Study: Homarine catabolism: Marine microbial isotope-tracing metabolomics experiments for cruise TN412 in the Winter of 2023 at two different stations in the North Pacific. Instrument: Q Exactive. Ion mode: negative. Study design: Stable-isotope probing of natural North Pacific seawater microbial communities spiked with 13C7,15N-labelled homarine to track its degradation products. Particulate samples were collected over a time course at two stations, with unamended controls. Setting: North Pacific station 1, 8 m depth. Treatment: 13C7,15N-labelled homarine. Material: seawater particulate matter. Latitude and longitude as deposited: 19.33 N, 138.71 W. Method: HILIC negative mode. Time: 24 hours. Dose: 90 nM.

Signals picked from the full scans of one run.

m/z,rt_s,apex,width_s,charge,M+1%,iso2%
156.942,606,6.1e4,17,-,-,-
144.975,606,4.5e4,9,-,-,-
262.123,606,3.5e4,4,-,-,-
90.970,607,1.6e5,16,-,-,-
188.939,607,9.6e4,14,-,-,-
206.046,607,7.5e4,10,-,-,-
166.957,607,5.8e4,15,-,-,-
138.019,607,5.7e4,24,-,-,-
335.017,607,5.5e4,9,-,-,-
151.039,607,3.8e4,28,-,-,-
124.059,607,3.0e4,9,-,-,-
253.093,608,1.5e5,9,-,-,-
101.023,608,5.0e4,21,-,-,-
333.019,608,4.6e4,13,-,-,-
171.138,608,3.4e4,47,-,-,-
214.081,608,1.5e5,8,-,-,-
172.957,608,1.4e5,15,-,-,-
180.926,608,3.9e4,7,-,-,-
123.901,609,4.6e4,14,-,-,-
109.040,610,1.6e5,6,-,-,-
107.035,610,1.4e5,6,-,-,-
91.029,610,1.2e5,7,-,-,-
132.056,610,8.8e4,5,-,-,-
145.051,610,8.5e4,3,-,-,-
61.002,611,1.8e5,5,-,-,-
79.956,611,3.2e4,9,-,-,-
198.892,611,3.1e4,5,-,-,-
135.044,611,2.4e4,6,-,-,-
224.013,612,7.2e4,9,-,-,-
258.983,613,3.5e4,14,-,-,-
260.981,614,4.4e4,14,-,-,-
211.278,615,3.6e4,18,-,-,-
239.113,615,2.6e4,6,-,-,-
239.140,616,2.4e4,12,-,-,-
215.033,617,1.4e5,11,-,-,-
135.894,617,1.2e5,36,-,-,-
103.998,617,8.3e4,38,-,-,-
179.034,617,5.8e4,9,-,-,-
194.905,617,5.5e4,18,-,-,-
132.899,617,5.4e4,33,-,-,-
199.170,617,4.6e4,36,-,-,-
137.891,617,4.1e4,33,-,-,-
135.970,617,3.8e4,39,-,-,-
187.097,618,2.6e5,7,-,-,-
237.124,618,1.8e5,19,-,-,-
165.019,618,8.3e4,27,-,-,-
61.027,618,7.6e4,9,-,-,-
74.961,618,7.1e4,33,-,-,-
126.903,618,5.3e4,12,-,-,-
147.029,618,3.3e4,14,-,-,-
421.931,618,2.8e4,15,-,-,-
196.833,618,2.6e4,9,-,-,-
217.030,619,7.3e4,8,-,-,-
289.070,619,5.3e4,12,-,-,-
170.833,619,2.9e4,9,-,-,-
210.931,620,2.0e5,16,-,-,-
170.996,620,8.5e4,26,-,-,-
245.086,620,5.8e4,6,-,-,-
209.934,620,5.3e4,16,-,-,-
61.005,620,4.6e4,10,-,-,-
162.842,620,3.9e4,26,-,-,-
140.071,620,3.4e4,25,-,-,-
212.960,620,2.9e4,10,-,-,-
214.082,620,1.2e5,7,-,-,-
306.013,620,7.3e4,19,-,-,-
293.176,620,3.9e4,4,-,-,-
286.912,621,9.4e4,11,-,-,-
119.946,621,8.9e4,18,-,-,-
132.029,621,8.8e4,9,-,-,-
61.027,621,6.3e4,19,-,-,-
328.169,621,6.0e4,15,-,-,-
329.923,621,4.5e4,8,-,-,-
121.943,621,4.2e4,15,-,-,-
174.946,621,3.8e4,12,-,-,-
283.629,621,3.8e4,15,-,-,-
146.024,621,3.7e4,30,-,-,-
197.808,621,3.2e4,20,-,-,-
76.958,621,2.9e4,20,-,-,-
140.872,622,1.3e5,18,-,-,-
258.921,622,7.1e4,13,-,-,-
361.975,622,4.8e4,11,-,-,-
292.005,622,3.0e4,14,-,-,-
276.932,622,2.9e4,7,-,-,-
128.034,622,2.5e4,7,-,-,-
330.919,623,1.6e5,14,-,-,-
312.909,623,1.1e5,14,-,-,-
132.867,623,9.5e4,36,-,-,-
242.104,623,7.8e4,15,-,-,-
332.916,623,6.9e4,10,-,-,-
232.925,623,6.4e4,14,-,-,-
155.910,623,4.7e4,17,-,-,-
114.894,623,4.0e4,12,-,-,-
288.909,623,3.6e4,15,-,-,-
88.987,624,2.1e5,29,-,-,-
268.801,624,7.2e4,17,-,-,-
128.998,624,7.1e4,14,-,-,-
156.997,624,6.9e4,12,-,-,-
363.972,624,6.2e4,13,-,-,-
188.092,624,5.9e4,11,-,-,-
130.956,624,5.6e4,13,-,-,-
157.908,624,5.0e4,11,-,-,-
223.029,624,4.6e4,14,-,-,-
314.906,624,4.2e4,19,-,-,-
150.886,625,1.1e5,23,-,-,-
95.975,625,8.0e4,25,-,-,-
210.842,625,7.3e4,15,-,-,-
270.798,625,5.4e4,17,-,-,-
266.804,625,5.4e4,15,-,-,-
225.026,625,5.2e4,6,-,-,-
164.839,625,4.5e4,22,-,-,-
132.953,625,4.0e4,7,-,-,-
71.013,625,3.9e4,20,-,-,-
161.045,625,3.8e4,15,-,-,-
406.903,626,1.6e5,13,1,24,16
152.883,626,1.1e5,20,-,-,-
304.016,626,6.4e4,23,-,-,-
116.892,626,5.3e4,11,-,-,-
331.919,626,5.0e4,17,-,-,-
154.993,626,3.3e4,5,-,-,-
165.040,626,2.3e4,8,-,-,-
99.044,626,2.3e4,9,-,-,-
132.885,627,7.4e4,17,-,-,-
165.091,627,6.7e4,8,-,-,-
141.001,627,6.7e4,30,-,-,-
96.959,628,5.5e4,30,-,-,-
247.061,628,4.7e4,20,-,-,-
92.024,628,4.1e4,9,-,-,-
166.088,628,3.1e4,5,-,-,-
161.077,628,2.9e4,6,-,-,-
78.958,628,2.8e4,12,-,-,-
167.091,629,8.5e4,9,-,-,-
138.032,629,4.7e4,11,-,-,-
107.035,629,3.6e4,6,-,-,-
369.050,629,2.8e4,6,-,-,-
174.076,629,2.5e4,20,-,-,-
120.056,629,2.3e4,8,-,-,-
96.984,629,2.0e4,7,-,-,-
169.098,630,1.5e5,23,-,-,-
196.065,630,1.3e5,35,-,-,-
275.078,630,8.3e4,11,-,-,-
132.056,630,6.2e4,6,-,-,-
130.995,630,4.5e4,20,-,-,-
148.112,630,3.1e4,28,-,-,-
144.869,631,2.1e5,27,-,-,-
347.891,631,3.3e4,20,-,-,-
143.045,631,3.2e4,6,-,-,-
131.889,631,3.1e4,11,-,-,-
146.024,631,3.1e4,25,-,-,-
81.045,631,2.6e4,8,-,-,-
115.003,631,2.0e4,9,-,-,-
239.113,631,2.0e4,10,-,-,-
146.866,632,2.0e5,25,-,-,-
149.045,632,7.8e4,9,-,-,-
137.940,632,6.2e4,54,-,-,-
108.901,632,6.0e4,21,-,-,-
135.044,632,2.2e4,8,-,-,-
248.053,632,1.6e5,66,-,-,-
214.080,632,1.0e5,10,-,-,-
179.034,632,4.2e4,6,-,-,-
195.810,632,2.1e4,25,-,-,-
61.115,633,1.0e5,21,-,-,-
148.863,633,6.0e4,26,-,-,-
212.876,633,2.1e4,16,-,-,-
87.044,634,1.6e5,26,-,-,-
105.018,634,6.3e4,10,-,-,-
134.864,634,5.9e4,26,-,-,-
117.018,634,1.9e4,13,-,-,-
136.862,635,2.9e4,25,-,-,-
125.945,635,2.5e4,9,-,-,-
155.011,636,7.7e4,10,-,-,-
161.045,636,2.3e4,6,-,-,-
129.892,637,2.0e4,13,-,-,-
95.024,638,2.2e4,6,-,-,-
124.062,638,1.4e4,6,-,-,-
348.888,639,7.2e4,27,-,-,-
197.807,639,2.8e4,6,-,-,-
114.935,639,2.2e4,33,-,-,-
346.891,640,1.5e5,36,-,-,-
61.002,640,1.2e5,8,-,-,-
284.268,640,2.9e4,13,-,-,-
288.909,640,2.0e4,5,-,-,-
268.914,641,3.7e4,36,-,-,-
187.061,641,2.2e4,5,-,-,-
108.936,641,1.9e4,6,-,-,-
99.044,641,1.5e4,7,-,-,-
214.081,642,9.5e4,26,-,-,-
208.902,642,2.4e4,7,-,-,-
283.630,643,2.4e4,16,-,-,-
61.027,644,3.8e4,13,-,-,-
198.954,645,4.2e4,33,-,-,-
167.057,646,2.0e4,16,-,-,-
289.070,649,1.1e5,11,-,-,-
199.170,649,2.3e4,24,-,-,-
291.067,650,3.7e4,13,-,-,-
61.027,650,3.3e4,22,-,-,-
107.035,651,2.8e5,5,-,-,-
92.024,651,1.9e5,8,-,-,-
132.056,651,1.8e5,5,-,-,-
109.040,651,1.7e5,5,-,-,-
145.051,651,1.4e5,6,-,-,-
